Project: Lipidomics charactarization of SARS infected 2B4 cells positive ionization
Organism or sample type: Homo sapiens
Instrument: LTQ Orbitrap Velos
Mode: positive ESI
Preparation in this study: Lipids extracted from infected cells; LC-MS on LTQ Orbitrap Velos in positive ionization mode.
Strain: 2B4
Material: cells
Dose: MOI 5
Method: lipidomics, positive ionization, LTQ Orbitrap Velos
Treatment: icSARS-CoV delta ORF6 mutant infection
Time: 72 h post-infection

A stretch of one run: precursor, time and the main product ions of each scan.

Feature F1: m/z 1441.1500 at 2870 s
720.5885(100)|721.5939(99)|722.5464(5)|734.5956(14)|735.6299(14)|903.6536(7)|904.7336(9)|1382.1156(8)

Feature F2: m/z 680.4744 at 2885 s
415.1703(16)|503.0061(11)|517.4304(11)|568.6856(31)|583.5655(23)|620.6712(13)|623.6385(13)|624.5017(44)|662.5207(55)|663.5729(100)

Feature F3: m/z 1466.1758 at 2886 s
720.6018(88)|734.5920(15)|746.5927(100)|747.6056(5)|760.6326(17)|903.6539(7)|929.7092(7)|1407.1021(6)

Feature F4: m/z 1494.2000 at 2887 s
720.6190(10)|746.6552(60)|747.6542(100)|748.6482(63)|760.6687(14)|761.6600(16)|762.6469(9)|773.6385(10)|774.6416(10)|930.7330(9)

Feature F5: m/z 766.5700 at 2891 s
184.0183(33)|625.5298(100)|707.5031(25)|723.4926(4)

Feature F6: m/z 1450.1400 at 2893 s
703.7032(39)|704.5927(61)|718.5615(90)|732.6165(100)|744.6262(41)|746.6664(89)|747.7014(69)|760.6653(40)|929.6497(56)|930.7701(79)

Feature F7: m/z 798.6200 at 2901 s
184.0232(100)|185.0258(18)|186.0166(5)|657.5692(6)|664.4674(5)|755.5192(18)

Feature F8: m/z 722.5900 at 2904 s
184.0195(100)|185.0260(31)|186.0376(13)|663.4921(14)

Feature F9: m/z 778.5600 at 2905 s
386.2593(11)|387.2723(12)|389.3067(11)|390.2677(28)|392.2880(30)|393.2703(31)|394.2838(16)|418.2748(12)|637.5414(100)|760.5727(17)

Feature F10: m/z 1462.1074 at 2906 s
716.5762(30)|718.5576(91)|720.6720(19)|732.6238(15)|742.6600(11)|744.6351(100)|746.6129(46)|758.7379(12)|772.6078(8)|1403.2202(14)

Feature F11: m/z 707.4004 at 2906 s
184.0021(99)|184.9657(16)|321.9689(28)|333.3075(25)|351.3110(100)|566.5311(5)|609.5646(6)|690.2661(65)

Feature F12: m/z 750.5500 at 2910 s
184.0045(18)|359.2518(11)|361.2327(13)|364.2362(100)|387.2652(43)|390.2534(54)|392.2781(35)|609.5089(19)|707.5020(28)|732.5138(30)

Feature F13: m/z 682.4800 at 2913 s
264.2455(60)|441.2981(16)|442.2524(26)|502.5763(100)|520.5267(21)|562.5220(92)|584.5885(86)|626.4625(16)|664.6552(33)|665.5418(17)

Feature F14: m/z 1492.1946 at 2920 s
720.5620(10)|745.8351(4)|746.6074(100)|747.5988(6)|760.6272(19)|772.6218(11)|929.6527(9)|1433.1881(6)

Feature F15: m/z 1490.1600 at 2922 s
718.5533(8)|720.5852(37)|744.5925(66)|746.6054(100)|758.6328(14)|760.6193(10)|770.6259(30)|772.6718(17)|927.7102(7)|1431.0807(7)

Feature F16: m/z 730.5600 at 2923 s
183.9900(13)|339.2570(13)|340.2549(21)|341.2845(14)|390.2588(59)|391.2480(100)|392.2416(66)|589.5618(60)|712.5579(26)

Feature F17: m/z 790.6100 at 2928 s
183.9906(100)|184.9843(24)|185.9698(6)|406.2632(6)|605.5258(16)|649.5141(14)|747.4240(4)

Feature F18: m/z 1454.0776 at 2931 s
720.6166(100)|721.5315(17)|722.6097(14)|733.7015(17)|734.6177(99)|746.7013(8)|747.7737(21)|748.6185(21)|903.7745(9)|917.7913(8)

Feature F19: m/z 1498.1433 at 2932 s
706.7217(31)|718.8145(33)|724.6077(48)|732.5743(65)|746.5139(33)|761.4133(100)|766.8850(40)|768.5765(43)|770.5820(32)|1350.7520(47)

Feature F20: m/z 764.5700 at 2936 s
184.0125(59)|185.0027(17)|186.0307(16)|359.2240(7)|378.2508(100)|387.2914(40)|404.2966(10)|406.2747(30)|623.5353(82)|746.5359(25)

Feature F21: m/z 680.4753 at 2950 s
184.0813(9)|311.2322(6)|537.5576(12)|538.6027(12)|539.5300(84)|568.3312(7)|623.3630(10)|624.4036(100)|662.4037(38)|663.4457(25)

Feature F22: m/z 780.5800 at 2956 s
387.3029(24)|388.2861(44)|389.2870(28)|392.2900(73)|393.2780(100)|394.2762(55)|419.2879(5)|639.5816(31)|761.6250(5)|762.5780(32)

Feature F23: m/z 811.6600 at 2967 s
184.0051(100)|184.9190(4)|627.5516(12)|628.5409(14)|751.5600(80)|752.5366(90)|793.6626(18)

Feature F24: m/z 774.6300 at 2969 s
184.0241(100)|184.9845(18)|186.0170(5)|390.2645(4)|633.5380(10)|651.5793(5)|731.5195(53)

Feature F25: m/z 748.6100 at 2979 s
184.0188(100)|184.9929(27)|186.0018(10)|364.2476(30)|385.2504(11)|730.5270(5)

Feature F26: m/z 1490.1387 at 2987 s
718.5754(21)|720.6228(15)|732.6075(15)|744.6796(64)|746.5807(100)|758.6141(31)|760.6802(16)|770.6412(8)|772.6641(42)|1431.1107(8)

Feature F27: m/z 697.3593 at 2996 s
305.2844(18)|323.2803(100)|339.9804(24)|680.2787(85)

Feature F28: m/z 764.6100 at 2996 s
184.0241(100)|185.0214(27)|186.0144(11)

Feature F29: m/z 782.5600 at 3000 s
184.0039(43)|599.5064(13)|627.5628(7)|639.5919(7)|640.5914(11)|641.5794(100)|722.6993(7)|723.5149(85)

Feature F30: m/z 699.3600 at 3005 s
305.2763(9)|323.2732(58)|324.2925(21)|325.2868(29)|339.9630(8)|340.9630(8)|341.9931(12)|682.2290(100)
